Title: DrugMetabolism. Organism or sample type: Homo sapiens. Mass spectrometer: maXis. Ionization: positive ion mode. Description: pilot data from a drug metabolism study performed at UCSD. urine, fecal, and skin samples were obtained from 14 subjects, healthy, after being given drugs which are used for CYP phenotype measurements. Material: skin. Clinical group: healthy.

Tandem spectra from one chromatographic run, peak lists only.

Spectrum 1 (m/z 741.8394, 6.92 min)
159.1364 | 100; 117.0868 | 97; 207.1436 | 96; 217.1810 | 80; 175.1293 | 80; 236.1688 | 69; 101.0910 | 66; 233.1754 | 52; 103.0713 | 34; 133.0841 | 34; 738.6151 | 31; 265.1820 | 31; 167.1373 | 29; 204.1573 | 28; 545.3653 | 27; 178.1179 | 26; 291.2141 | 26; 115.0681 | 26; 177.1082 | 25; 739.6072 | 25; 429.2771 | 23; 160.1387 | 23; 137.1032 | 21; 196.1649 | 21; 275.2215 | 20; 157.1202 | 20; 195.1427 | 20; 740.2477 | 20

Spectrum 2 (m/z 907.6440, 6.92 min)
903.6245 | 100; 903.1227 | 86; 904.1247 | 51; 907.6429 | 41; 904.6173 | 16; 905.6854 | 14; 217.1793 | 14; 159.1359 | 13; 101.0909 | 11; 233.1742 | 7; 117.0879 | 6; 175.1280 | 6; 262.1952 | 5; 905.1104 | 5; 207.1473 | 5; 275.2249 | 4; 236.1659 | 4; 358.2686 | 4; 598.2936 | 3; 289.1978 | 3; 333.2608 | 3; 89.0554 | 3; 157.1160 | 3; 99.0792 | 3; 905.9386 | 3; 81.0310 | 3; 232.1094 | 3; 133.0879 | 3

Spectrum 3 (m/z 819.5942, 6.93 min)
819.5966 | 100; 817.6385 | 42; 815.6221 | 13; 816.6233 | 11; 159.1358 | 11; 207.1450 | 6; 175.1292 | 4; 133.0849 | 4; 103.0695 | 4; 815.5529 | 3; 117.0866 | 3; 817.7639 | 3; 265.1848 | 3; 383.3704 | 3; 217.1810 | 2; 118.0904 | 2; 101.0910 | 2; 416.2685 | 2; 815.7128 | 2; 483.3450 | 2; 816.0525 | 2; 775.2496 | 2; 384.3881 | 2; 233.1742 | 2; 208.1518 | 2; 404.7536 | 2; 815.2635 | 2; 234.1771 | 2

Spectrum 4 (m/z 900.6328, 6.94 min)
159.1358 | 100; 217.1803 | 76; 175.1313 | 44; 117.0868 | 43; 896.6227 | 41; 207.1467 | 39; 459.2802 | 35; 897.5804 | 33; 177.1134 | 31; 101.0900 | 29; 133.0832 | 29; 236.1710 | 27; 505.3253 | 25; 233.1728 | 24; 897.1266 | 24; 273.1802 | 23; 487.3234 | 22; 160.1388 | 22; 175.0996 | 19; 178.1221 | 18; 853.5897 | 18; 221.1369 | 18; 218.1854 | 17; 489.4427 | 17; 898.7163 | 16; 621.4106 | 15; 157.1176 | 15; 291.2133 | 15

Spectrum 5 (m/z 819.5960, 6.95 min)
819.5939 | 100; 817.6353 | 30; 815.6275 | 10; 816.6274 | 6; 159.1340 | 6; 117.0894 | 5; 233.1714 | 4; 217.1758 | 3; 236.1727 | 3; 175.1324 | 2; 265.1877 | 2; 133.0829 | 2; 817.7766 | 2; 818.0103 | 2; 384.3687 | 2; 103.0726 | 2; 323.2394 | 2; 563.4981 | 2; 87.0392 | 2; 115.0732 | 2; 207.1478 | 2; 283.1703 | 1; 178.1240 | 1; 817.5182 | 1; 737.4857 | 1; 118.0887 | 1; 815.7581 | 1; 177.1084 | 1

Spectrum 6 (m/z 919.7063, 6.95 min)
919.7080 | 100; 918.1315 | 32; 917.6342 | 27; 159.1343 | 17; 117.0876 | 11; 217.1771 | 10; 233.1740 | 10; 101.0920 | 8; 175.1290 | 5; 236.1647 | 5; 291.2178 | 5; 244.1670 | 5; 133.0846 | 5; 679.4622 | 5; 916.6602 | 4; 853.5905 | 4; 917.7281 | 4; 265.1866 | 4; 418.7868 | 4; 264.1823 | 3; 215.1458 | 3; 915.7095 | 3; 302.2058 | 3; 157.1187 | 3; 177.1132 | 3; 331.2261 | 3; 186.1261 | 3; 99.0768 | 3

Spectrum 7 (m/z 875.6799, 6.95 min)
875.6771 | 100; 159.1353 | 12; 175.1295 | 12; 117.0868 | 9; 873.5984 | 9; 233.1732 | 9; 217.1802 | 7; 137.1018 | 7; 157.1211 | 7; 101.0938 | 6; 103.0724 | 5; 349.2578 | 4; 874.0858 | 4; 81.0261 | 4; 218.1826 | 4; 177.1117 | 3; 217.1026 | 3; 115.0707 | 3; 195.1508 | 3; 236.1682 | 3; 407.3071 | 3; 204.1498 | 3; 83.0817 | 3; 99.0754 | 2; 262.1926 | 2; 232.1157 | 2; 371.2451 | 2; 846.0388 | 2

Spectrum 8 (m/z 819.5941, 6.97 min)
819.5972 | 100; 817.6388 | 77; 816.6296 | 23; 815.6249 | 19; 217.1824 | 15; 233.1735 | 13; 117.0872 | 12; 159.1393 | 9; 175.1311 | 7; 236.1660 | 5; 108.0811 | 5; 207.1495 | 5; 186.1213 | 5; 371.2320 | 5; 521.2830 | 5; 355.2534 | 4; 437.3213 | 4; 101.0896 | 4; 115.0769 | 4; 275.2283 | 4; 796.4167 | 4; 176.7936 | 3; 767.4241 | 3; 160.1457 | 3; 210.1483 | 3; 137.1277 | 3; 195.1338 | 3; 166.1307 | 3

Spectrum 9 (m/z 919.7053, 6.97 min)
919.7004 | 100; 918.1371 | 33; 917.6244 | 28; 159.1354 | 12; 186.1207 | 8; 217.1808 | 8; 101.0928 | 7; 273.1855 | 6; 389.2664 | 6; 175.1308 | 6; 117.0876 | 6; 302.7109 | 6; 244.1607 | 5; 233.1764 | 4; 621.4177 | 4; 892.6277 | 4; 331.2311 | 4; 563.3779 | 4; 447.2891 | 4; 737.5096 | 3; 360.2425 | 3; 622.4210 | 3; 302.2135 | 3; 157.1259 | 3; 177.1203 | 3; 456.3063 | 3; 891.6418 | 3; 917.5013 | 3

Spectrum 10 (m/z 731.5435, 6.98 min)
731.5465 | 100; 729.5832 | 26; 159.1362 | 10; 175.1323 | 7; 207.1457 | 7; 117.0871 | 6; 178.1236 | 5; 217.1807 | 5; 133.0842 | 4; 221.1381 | 4; 728.1488 | 3; 728.5129 | 3; 727.4868 | 3; 101.0922 | 3; 196.1576 | 3; 177.1119 | 3; 727.8162 | 3; 294.2072 | 2; 99.0733 | 2; 103.0691 | 2; 233.1686 | 2; 204.1500 | 2; 275.2221 | 2; 383.3720 | 2; 166.0839 | 2; 236.1667 | 2; 706.1436 | 2; 729.3931 | 2

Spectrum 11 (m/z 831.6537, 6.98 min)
831.6513 | 100; 117.0882 | 8; 101.0932 | 7; 159.1350 | 7; 175.1285 | 4; 160.1398 | 4; 207.1472 | 3; 89.0544 | 3; 217.1773 | 3; 133.0824 | 2; 196.1527 | 2; 407.2902 | 2; 167.1312 | 2; 177.1086 | 2; 554.3773 | 2; 828.7188 | 2; 236.1612 | 2; 233.1682 | 2; 828.6463 | 2; 827.6482 | 2; 828.5914 | 2; 829.6004 | 2; 103.0732 | 2; 139.1080 | 1; 749.5389 | 1; 829.4727 | 1; 143.1047 | 1; 261.1358 | 1

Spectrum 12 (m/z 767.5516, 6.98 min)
159.1352 | 100; 217.1790 | 78; 117.0870 | 65; 207.1462 | 62; 175.1312 | 43; 294.2112 | 43; 101.0919 | 40; 236.1674 | 40; 764.0025 | 39; 233.1723 | 35; 265.1927 | 34; 81.0263 | 30; 753.6091 | 30; 178.1204 | 29; 133.0833 | 28; 763.4824 | 28; 765.0223 | 28; 763.4115 | 28; 764.4169 | 28; 89.0566 | 27; 373.2504 | 27; 383.3660 | 26; 103.0707 | 26; 572.5649 | 22; 87.0747 | 22; 218.1786 | 21; 327.2023 | 18; 764.2419 | 18
